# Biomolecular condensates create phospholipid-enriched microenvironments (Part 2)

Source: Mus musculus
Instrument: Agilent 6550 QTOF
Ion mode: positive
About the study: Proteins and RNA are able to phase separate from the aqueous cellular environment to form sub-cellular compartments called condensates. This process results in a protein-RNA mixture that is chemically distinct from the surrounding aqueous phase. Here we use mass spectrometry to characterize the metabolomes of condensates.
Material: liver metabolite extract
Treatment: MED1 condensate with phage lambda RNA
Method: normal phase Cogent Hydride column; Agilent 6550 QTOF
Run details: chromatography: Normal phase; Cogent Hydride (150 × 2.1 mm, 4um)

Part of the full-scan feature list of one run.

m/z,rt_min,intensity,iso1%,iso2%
921.2,11.99,2.8e4,-,-
132.1,12.04,1.4e4,-,-
636.4,12.05,1.5e4,-,-
317.1,12.07,1.7e4,-,-
915.2,12.19,2.7e4,-,-
165.1,12.19,1.6e4,-,-
599.4,12.20,1.4e4,-,-
304.2,12.30,3.2e4,-,-
60.0,12.35,1.7e4,-,-
621.4,12.42,1.7e4,-,-
901.2,12.43,2.5e4,-,-
695.4,12.45,2.3e4,-,-
222.1,12.48,1.8e4,-,-
102.1,12.56,3.7e4,-,-
148.1,12.56,1.5e4,-,-
159.1,12.58,3.4e4,-,-
235.1,12.58,2.2e4,-,-
785.2,12.58,1.8e4,-,-
643.4,12.62,2.0e4,-,-
366.2,12.63,1.9e4,-,-
665.4,12.83,2.2e4,-,-
915.2,12.83,2.0e4,-,-
901.2,12.98,2.8e4,-,-
687.4,13.06,2.4e4,-,-
709.9,13.29,1.8e4,-,-
709.4,13.31,2.5e4,-,-
332.2,13.38,2.3e4,-,-
732.0,13.46,1.9e4,-,-
329.1,13.53,2.9e4,-,-
731.5,13.53,2.6e4,-,-
276.1,13.64,2.2e4,-,-
304.2,13.67,2.9e4,-,-
753.5,13.67,2.7e4,-,-
754.0,13.69,2.1e4,-,-
288.1,13.74,3.3e4,-,-
775.5,13.87,2.6e4,-,-
100.1,13.96,3.7e4,-,-
797.5,14.07,2.2e4,-,-
159.1,14.24,2.2e4,-,-
233.1,14.29,3.2e4,-,-
372.1,14.40,2.5e4,-,-
372.1,14.87,2.4e4,-,-
233.1,15.31,2.5e4,-,-
233.1,16.01,2.4e4,-,-
119.1,16.49,3.0e4,-,-
629.2,19.07,1.9e4,-,-
695.4,19.07,1.1e4,-,-
393.1,19.10,1.0e4,-,-
368.1,19.15,1.5e4,-,-
173.1,19.15,1.1e4,-,-
318.1,19.21,1.8e4,-,-
651.1,19.23,1.2e4,-,-
359.0,19.27,1.7e4,-,-
64.0,19.33,2.3e4,-,-
105.0,19.33,2.1e4,-,-
206.1,19.70,1.2e4,-,-
236.1,19.73,1.2e4,-,-
350.2,19.84,1.0e4,-,-
222.1,20.41,1.5e4,-,-
222.1,20.80,1.5e4,-,-
249.1,21.02,1.5e4,-,-
222.1,21.25,1.5e4,-,-
317.1,21.73,3.1e4,-,-
321.1,21.83,3.5e4,-,-
317.1,21.96,2.4e4,-,-
317.1,22.08,2.2e4,-,-
129.1,22.08,1.3e4,-,-
249.1,22.23,1.8e4,-,-
296.0,22.36,1.6e4,-,-
60.1,22.54,8.4e3,-,-
330.1,22.67,1.7e4,-,-
143.1,22.69,6.6e3,-,-
279.0,22.70,7.6e3,-,-
461.4,22.72,9.2e3,-,-
360.0,22.77,5.9e3,-,-
279.0,22.80,9.2e3,-,-
173.1,22.82,8.5e3,-,-
143.1,22.84,8.1e3,-,-
461.0,22.89,4.5e3,-,-
721.9,22.90,6.0e3,-,-
317.9,22.92,9.5e3,-,-
143.1,22.94,7.2e3,-,-
318.9,22.95,3.6e4,-,-
616.9,22.97,1.1e4,-,-
362.9,22.97,7.4e3,-,-
617.9,23.04,1.6e4,-,-
518.9,23.05,1.3e4,-,-
339.0,23.05,7.5e3,-,-
618.9,23.09,6.8e3,-,-
417.0,23.15,7.2e3,-,-
187.1,23.15,7.1e3,-,-
225.1,23.17,9.5e3,-,-
515.9,23.17,8.8e3,-,-
437.0,23.17,7.6e3,-,-
327.0,23.20,2.0e4,-,-
462.0,23.20,8.3e3,-,-
513.9,23.22,3.6e4,40,-
177.1,23.23,3.5e4,-,-
249.1,23.23,2.5e4,-,-
392.0,23.25,1.3e4,-,-
528.0,23.25,1.1e4,-,-
450.0,23.25,8.6e3,-,-
461.4,23.25,8.3e3,-,-
512.9,23.27,1.9e4,-,-
418.0,23.28,1.4e4,-,-
367.2,23.32,1.6e4,-,-
333.0,23.32,1.0e4,-,-
317.1,23.35,9.7e3,-,-
303.0,23.40,1.1e4,-,-
330.1,23.42,3.0e4,-,-
146.1,23.47,8.5e3,-,-
249.1,23.50,2.8e4,-,-
236.1,23.52,3.4e4,-,-
435.0,23.52,1.2e4,-,-
461.4,23.53,8.7e3,-,-
330.1,23.55,3.3e4,-,-
289.0,23.60,1.4e4,-,-
241.0,23.61,1.1e4,-,-
436.0,23.63,2.5e4,-,-
262.0,23.65,1.4e4,-,-
250.0,23.66,3.0e4,-,-
306.1,23.66,1.6e4,-,-
215.0,23.68,1.8e4,-,-
330.1,23.70,3.3e4,-,-
184.1,23.70,1.5e4,-,-
340.0,23.75,1.6e4,-,-
261.1,23.75,9.8e3,-,-
342.0,23.80,1.8e4,-,-
330.1,23.85,3.4e4,-,-
119.1,23.86,1.5e4,-,-
217.1,24.00,1.1e4,-,-
225.1,24.00,9.9e3,-,-
330.1,24.05,3.5e4,-,-
372.0,24.06,1.6e4,-,-
279.0,24.09,1.4e4,-,-
229.0,24.09,1.1e4,-,-
383.3,24.11,1.0e4,-,-
222.1,24.26,2.0e4,-,-
357.0,24.28,2.2e4,-,-
280.0,24.29,2.6e4,-,-
310.1,24.36,2.1e4,-,-
317.1,24.38,1.1e4,-,-
317.1,24.46,1.3e4,-,-
317.1,24.59,1.4e4,-,-
296.1,24.66,1.7e4,-,-
247.1,25.17,2.5e4,-,-
296.1,25.29,2.2e4,-,-
262.0,25.32,1.3e4,-,-
177.1,25.77,1.3e4,-,-
331.1,25.98,1.2e4,-,-
177.1,26.13,8.5e3,-,-
161.1,26.13,8.3e3,-,-
342.2,26.23,7.0e3,-,-
163.1,26.28,1.0e4,-,-
149.0,26.31,6.9e3,-,-
133.1,26.33,7.5e3,-,-
239.1,26.38,7.4e3,-,-
241.2,26.41,5.1e3,-,-
111.1,26.43,2.9e4,-,-
176.1,26.43,2.5e4,-,-
638.1,26.43,5.2e3,-,-
629.2,26.44,1.3e4,30,-
337.1,26.44,1.3e4,-,-
283.3,26.44,3.4e3,-,-
117.1,26.46,3.5e4,-,-
462.1,26.46,1.9e4,-,-
149.1,26.46,1.4e4,-,-
147.1,26.46,6.5e3,-,-
217.1,26.46,5.0e3,-,-
187.1,26.46,4.8e3,-,-
129.1,26.48,7.4e3,-,-
153.1,26.48,6.5e3,-,-
411.0,26.48,3.5e3,-,-
384.2,26.48,2.9e3,-,-
645.1,26.49,1.5e4,27,-
667.1,26.49,7.9e3,-,-
375.0,26.49,5.3e3,-,-
125.1,26.49,4.8e3,-,-
173.1,26.51,8.1e3,-,-
354.0,26.51,3.1e3,-,-
313.3,26.51,2.6e3,-,-
391.0,26.53,1.3e4,-,-
235.1,26.53,1.0e4,-,-
355.1,26.53,2.8e3,-,-
236.2,26.54,2.1e4,-,-
212.2,26.54,1.2e4,-,-
130.1,26.54,1.1e4,-,-
428.9,26.54,7.1e3,-,-
834.9,26.54,3.3e3,-,-
143.1,26.56,2.0e4,-,-
129.1,26.56,1.9e4,-,-
209.1,26.56,1.3e4,-,-
255.2,26.56,1.2e4,23,-
226.2,26.56,1.2e4,-,-
97.1,26.56,6.8e3,-,-
209.0,26.56,5.2e3,-,-
466.9,26.56,4.8e3,-,-
70.1,26.56,2.8e3,-,-
68.0,26.56,2.8e3,-,-
242.3,26.58,2.3e4,-,-
303.1,26.58,2.2e4,-,-
218.9,26.58,2.2e4,11,-
223.0,26.58,2.2e4,-,-
316.9,26.58,1.8e4,-,-
130.1,26.58,1.7e4,-,-
124.1,26.58,1.5e4,-,-
227.1,26.58,1.0e4,27,-
414.9,26.58,1.0e4,-,-
130.2,26.58,9.1e3,-,-
122.1,26.58,8.9e3,-,-
512.9,26.58,8.9e3,-,-
185.1,26.58,8.8e3,-,-
207.1,26.58,7.2e3,-,-
169.1,26.58,6.3e3,-,-
152.1,26.58,5.3e3,-,-
458.9,26.58,5.1e3,-,-
144.1,26.58,4.6e3,-,-
564.9,26.58,4.1e3,-,-
157.1,26.58,3.9e3,-,-
230.2,26.58,2.7e3,-,-
482.9,26.59,3.4e4,-,-
580.9,26.59,3.0e4,-,-
155.1,26.59,2.8e4,-,-
432.9,26.59,2.3e4,-,-
678.8,26.59,2.3e4,-,-
284.1,26.59,2.2e4,-,-
88.1,26.59,2.2e4,-,-
193.1,26.59,2.0e4,20,-
125.1,26.59,1.8e4,-,-
41.0,26.59,1.8e4,-,-
278.2,26.59,1.6e4,30,-
116.1,26.59,1.6e4,-,-
192.1,26.59,1.6e4,-,-
128.1,26.59,1.5e4,-,-
776.8,26.59,1.5e4,-,-
116.1,26.59,1.4e4,-,-
446.9,26.59,1.4e4,-,-
582.9,26.59,1.4e4,-,-
138.0,26.59,1.4e4,-,-
383.0,26.59,1.3e4,-,-
206.1,26.59,1.3e4,-,-
97.1,26.59,1.2e4,-,-
222.1,26.59,1.2e4,-,-
150.1,26.59,1.1e4,-,-
484.9,26.59,1.1e4,-,-
162.1,26.59,1.1e4,-,-
233.1,26.59,1.1e4,-,-
119.1,26.59,1.1e4,-,-
86.1,26.59,9.7e3,-,-
99.1,26.59,9.5e3,-,-
120.9,26.59,9.3e3,-,-
234.2,26.59,9.2e3,-,-
94.1,26.59,8.9e3,-,-
161.1,26.59,8.8e3,-,-
421.0,26.59,8.3e3,-,-
102.1,26.59,7.8e3,-,-
132.1,26.59,7.7e3,-,-
108.1,26.59,7.6e3,-,-
227.2,26.59,7.4e3,-,-
221.2,26.59,6.8e3,-,-
188.2,26.59,6.8e3,-,-
133.1,26.59,6.5e3,-,-
195.2,26.59,6.5e3,-,-
214.2,26.59,6.4e3,-,-
196.1,26.59,5.5e3,-,-
164.1,26.59,5.3e3,-,-
220.1,26.59,5.1e3,-,-
205.1,26.59,5.1e3,-,-
182.1,26.59,4.3e3,-,-
101.1,26.59,4.2e3,-,-
84.1,26.59,3.9e3,-,-
219.1,26.59,3.8e3,-,-
164.1,26.59,3.8e3,-,-
168.1,26.59,3.8e3,-,-
141.0,26.59,3.6e3,-,-
248.2,26.59,3.4e3,-,-
85.0,26.59,3.3e3,-,-
441.3,26.59,2.9e3,-,-
197.1,26.59,2.8e3,-,-
159.1,26.59,2.8e3,-,-
240.2,26.59,2.5e3,-,-
124.1,26.61,3.4e4,-,-
115.1,26.61,2.5e4,-,-
110.1,26.61,2.2e4,-,-
128.1,26.61,1.9e4,-,-
116.1,26.61,1.8e4,-,-
142.1,26.61,1.6e4,-,-
154.1,26.61,1.4e4,-,-
123.1,26.61,1.3e4,-,-
126.1,26.61,1.2e4,-,-
109.1,26.61,1.2e4,-,-
167.1,26.61,1.2e4,-,-
155.1,26.61,1.2e4,-,-
122.1,26.61,1.1e4,-,-
223.1,26.61,8.8e3,-,-
157.1,26.61,7.9e3,-,-
95.1,26.61,6.0e3,-,-
421.9,26.61,5.6e3,-,-
182.2,26.61,5.4e3,-,-
177.1,26.61,5.4e3,-,-
151.1,26.61,5.0e3,-,-
181.1,26.61,4.7e3,-,-
277.1,26.61,4.6e3,-,-
208.0,26.61,3.7e3,-,-
144.1,26.61,3.5e3,-,-
368.0,26.61,3.5e3,-,-
239.2,26.61,3.2e3,-,-
292.2,26.61,3.2e3,-,-
205.2,26.61,3.0e3,-,-
165.1,26.61,2.9e3,-,-
196.2,26.61,2.9e3,-,-
246.2,26.63,1.9e4,-,-
189.2,26.63,1.2e4,24,-
850.9,26.63,1.0e4,30,-
203.1,26.63,7.7e3,-,-
812.9,26.63,7.4e3,29,-
298.2,26.63,6.9e3,-,-
168.1,26.63,6.8e3,-,-
121.0,26.63,6.7e3,-,-
852.9,26.63,6.6e3,-,-
164.1,26.63,6.4e3,-,-
98.1,26.63,4.1e3,-,-
189.1,26.63,4.1e3,-,-
181.2,26.63,3.9e3,-,-
120.1,26.63,3.9e3,-,-
273.2,26.63,3.7e3,-,-
230.2,26.63,2.4e3,-,-
100.1,26.64,1.4e4,-,-
384.0,26.64,1.2e4,-,-
320.2,26.64,7.2e3,-,-
777.0,26.64,6.6e3,-,-
814.9,26.64,3.7e3,-,-
329.2,26.64,3.5e3,-,-
381.2,26.64,3.1e3,-,-
775.0,26.66,1.4e4,30,-
103.1,26.66,5.7e3,-,-
225.1,26.66,5.3e3,-,-
739.0,26.66,5.2e3,-,-
133.1,26.66,5.2e3,-,-
327.3,26.66,3.3e3,-,-
371.3,26.66,3.0e3,-,-
299.2,26.66,2.5e3,-,-
737.0,26.68,1.6e4,28,-
235.1,26.68,3.2e3,-,-
371.2,26.68,3.2e3,-,-
297.3,26.68,2.8e3,-,-
796.9,26.68,2.7e3,-,-
1105.0,26.68,2.6e3,-,-
373.3,26.68,2.5e3,-,-
461.4,26.69,1.1e4,29,-
759.0,26.69,6.4e3,-,-
191.1,26.69,5.4e3,-,-
355.3,26.69,3.3e3,-,-
357.2,26.69,3.0e3,-,-
354.0,26.69,3.0e3,-,-
260.2,26.69,2.8e3,-,-
271.2,26.69,2.6e3,-,-
761.0,26.69,2.5e3,-,-
302.1,26.69,2.4e3,-,-
699.1,26.71,2.5e4,26,23
383.3,26.71,1.5e4,29,20
153.1,26.71,1.1e4,-,-
192.1,26.71,1.0e4,-,-
259.1,26.71,9.0e3,-,-
721.0,26.71,7.5e3,-,-
180.1,26.71,6.9e3,-,-
1067.1,26.71,5.1e3,-,-
301.2,26.71,4.5e3,-,-
329.2,26.71,4.4e3,-,-
113.1,26.71,4.3e3,-,-
172.1,26.71,4.3e3,-,-
231.1,26.71,3.8e3,-,-
127.1,26.71,3.6e3,-,-
369.3,26.71,3.0e3,-,-
257.2,26.71,2.9e3,-,-
370.3,26.71,2.5e3,-,-
247.1,26.73,1.7e4,-,-
449.3,26.73,1.4e4,32,-
129.1,26.73,1.2e4,-,-
433.2,26.73,8.1e3,-,-
1029.1,26.73,8.1e3,-,-
227.2,26.73,7.2e3,-,-
187.1,26.73,4.7e3,-,-
343.2,26.73,4.2e3,-,-
259.2,26.73,3.1e3,-,-
245.1,26.73,2.7e3,-,-
161.1,26.73,2.7e3,-,-
350.2,26.74,2.3e4,-,-
119.1,26.74,1.8e4,-,-
462.1,26.74,1.6e4,-,-
369.2,26.74,5.8e3,-,-
1013.1,26.74,5.7e3,-,-
429.4,26.74,5.0e3,-,-
675.1,26.74,4.8e3,-,-
421.3,26.74,4.7e3,-,-
287.2,26.74,4.3e3,-,-
272.3,26.74,3.1e3,-,-
991.1,26.76,1.4e4,39,-
683.1,26.76,1.4e4,-,-
95.1,26.76,4.7e3,-,-
